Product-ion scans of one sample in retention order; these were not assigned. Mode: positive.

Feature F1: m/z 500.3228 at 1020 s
MZ 57.036 i 4
MZ 81.071 i 6
MZ 107.084 i 9
MZ 121.103 i 5
MZ 133.101 i 12
MZ 165.086 i 5
MZ 205.126 i 6
MZ 233.153 i 100
MZ 234.158 i 15
MZ 281.205 i 6
MZ 287.230 i 6
MZ 311.182 i 5
MZ 464.288 i 5
MZ 465.305 i 8
MZ 466.315 i 5

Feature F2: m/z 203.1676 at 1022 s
MZ 67.057 i 13
MZ 69.069 i 21
MZ 77.040 i 5
MZ 79.056 i 17
MZ 81.070 i 36
MZ 83.084 i 6
MZ 91.055 i 21
MZ 93.071 i 42
MZ 94.070 i 5
MZ 95.087 i 57
MZ 103.061 i 4
MZ 105.071 i 100
MZ 106.075 i 8
MZ 107.086 i 46
MZ 109.104 i 26
MZ 117.074 i 5
MZ 119.087 i 40
MZ 120.091 i 4
MZ 121.101 i 24
MZ 123.115 i 8
MZ 131.075 i 5
MZ 133.099 i 14
MZ 134.103 i 9
MZ 135.136 i 6
MZ 147.117 i 44
MZ 148.127 i 7
MZ 161.133 i 17
MZ 175.153 i 4

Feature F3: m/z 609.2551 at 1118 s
MZ 553.428 i 5
MZ 609.263 i 100

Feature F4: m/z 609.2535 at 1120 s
MZ 85.112 i 89
MZ 175.145 i 100
MZ 313.338 i 93
MZ 356.086 i 89

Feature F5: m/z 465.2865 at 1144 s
MZ 81.072 i 11
MZ 93.071 i 9
MZ 95.087 i 27
MZ 105.069 i 8
MZ 107.082 i 14
MZ 109.102 i 20
MZ 111.047 i 10
MZ 125.061 i 13
MZ 133.100 i 14
MZ 135.120 i 16
MZ 139.076 i 9
MZ 143.088 i 12
MZ 145.102 i 13
MZ 147.118 i 12
MZ 151.072 i 9
MZ 159.120 i 10
MZ 173.098 i 17
MZ 173.133 i 21
MZ 177.086 i 15
MZ 179.109 i 8
MZ 187.152 i 15
MZ 197.138 i 11
MZ 199.103 i 11
MZ 203.137 i 9
MZ 213.162 i 9
MZ 215.149 i 14
MZ 217.118 i 12
MZ 231.136 i 12
MZ 233.153 i 100
MZ 234.157 i 9
MZ 259.200 i 9
MZ 285.189 i 8
MZ 287.200 i 24
MZ 299.197 i 20
MZ 409.237 i 13
MZ 419.292 i 15

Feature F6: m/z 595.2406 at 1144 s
MZ 564.494 i 98
MZ 567.273 i 100

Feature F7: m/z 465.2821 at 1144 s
MZ 81.070 i 14
MZ 93.069 i 14
MZ 95.084 i 25
MZ 107.086 i 12
MZ 109.101 i 8
MZ 111.045 i 19
MZ 121.062 i 6
MZ 125.057 i 11
MZ 131.083 i 8
MZ 133.099 i 33
MZ 134.102 i 7
MZ 135.122 i 7
MZ 145.102 i 9
MZ 151.080 i 7
MZ 169.113 i 7
MZ 171.113 i 9
MZ 173.133 i 17
MZ 179.101 i 7
MZ 185.131 i 10
MZ 187.110 i 9
MZ 193.125 i 8
MZ 197.119 i 7
MZ 199.137 i 9
MZ 213.126 i 7
MZ 215.135 i 9
MZ 219.125 i 7
MZ 233.154 i 100
MZ 234.158 i 16
MZ 243.136 i 8
MZ 257.159 i 7
MZ 285.177 i 7
MZ 287.198 i 12
MZ 297.185 i 7
MZ 299.203 i 17
MZ 369.161 i 7
MZ 465.288 i 7

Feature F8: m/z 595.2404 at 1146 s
MZ 535.238 i 100

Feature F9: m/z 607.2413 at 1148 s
MZ 341.302 i 43
MZ 547.227 i 100
MZ 579.255 i 70

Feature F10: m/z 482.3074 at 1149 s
MZ 81.069 i 17
MZ 89.063 i 9
MZ 95.088 i 13
MZ 105.070 i 17
MZ 107.086 i 22
MZ 109.102 i 6
MZ 119.094 i 10
MZ 121.104 i 12
MZ 125.061 i 10
MZ 133.100 i 39
MZ 143.086 i 6
MZ 147.117 i 11
MZ 161.132 i 9
MZ 165.090 i 12
MZ 173.130 i 19
MZ 179.111 i 9
MZ 191.097 i 8
MZ 193.126 i 15
MZ 201.146 i 6
MZ 205.124 i 10
MZ 213.164 i 10
MZ 215.140 i 19
MZ 233.155 i 100
MZ 234.168 i 7
MZ 245.148 i 8
MZ 273.181 i 37
MZ 274.187 i 7
MZ 287.209 i 7
MZ 297.169 i 8
MZ 299.197 i 23
MZ 300.224 i 7
MZ 419.294 i 14
MZ 447.277 i 7
MZ 465.303 i 21
MZ 465.419 i 6
MZ 466.296 i 12

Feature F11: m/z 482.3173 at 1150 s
MZ 81.070 i 10
MZ 93.069 i 13
MZ 95.085 i 8
MZ 105.069 i 13
MZ 109.099 i 12
MZ 119.087 i 21
MZ 121.102 i 13
MZ 133.097 i 16
MZ 135.116 i 12
MZ 145.100 i 12
MZ 147.117 i 9
MZ 151.072 i 10
MZ 159.118 i 10
MZ 165.093 i 9
MZ 173.133 i 10
MZ 185.132 i 9
MZ 187.142 i 9
MZ 193.121 i 11
MZ 215.144 i 11
MZ 219.136 i 7
MZ 233.153 i 100
MZ 234.152 i 15
MZ 239.183 i 10
MZ 245.147 i 14
MZ 259.169 i 11
MZ 273.184 i 51
MZ 274.183 i 11
MZ 275.187 i 8
MZ 285.193 i 9
MZ 287.193 i 12
MZ 299.201 i 28
MZ 300.199 i 7
MZ 419.290 i 17
MZ 447.286 i 11
MZ 465.299 i 20
MZ 466.306 i 13

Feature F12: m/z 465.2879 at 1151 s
MZ 81.069 i 26
MZ 93.071 i 22
MZ 95.083 i 37
MZ 107.087 i 43
MZ 109.101 i 42
MZ 119.086 i 64
MZ 121.100 i 38
MZ 123.081 i 15
MZ 125.059 i 16
MZ 133.100 i 72
MZ 135.120 i 17
MZ 145.101 i 38
MZ 147.118 i 39
MZ 151.075 i 37
MZ 153.093 i 17
MZ 159.116 i 34
MZ 161.098 i 17
MZ 165.092 i 21
MZ 171.114 i 21
MZ 173.134 i 37
MZ 187.117 i 24
MZ 187.144 i 23
MZ 193.123 i 35
MZ 199.143 i 14
MZ 201.130 i 22
MZ 215.139 i 28
MZ 233.153 i 100
MZ 234.156 i 24
MZ 245.151 i 17
MZ 273.183 i 96
MZ 274.189 i 25
MZ 299.198 i 75
MZ 300.203 i 16
MZ 313.228 i 15
MZ 419.295 i 23
MZ 420.294 i 17

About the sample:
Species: Eremophila bignoniiflora
MS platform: micrOTOF-Q II
Sample: material: leaf extract; setting: widespread; phylogenetic clade: ag
Project: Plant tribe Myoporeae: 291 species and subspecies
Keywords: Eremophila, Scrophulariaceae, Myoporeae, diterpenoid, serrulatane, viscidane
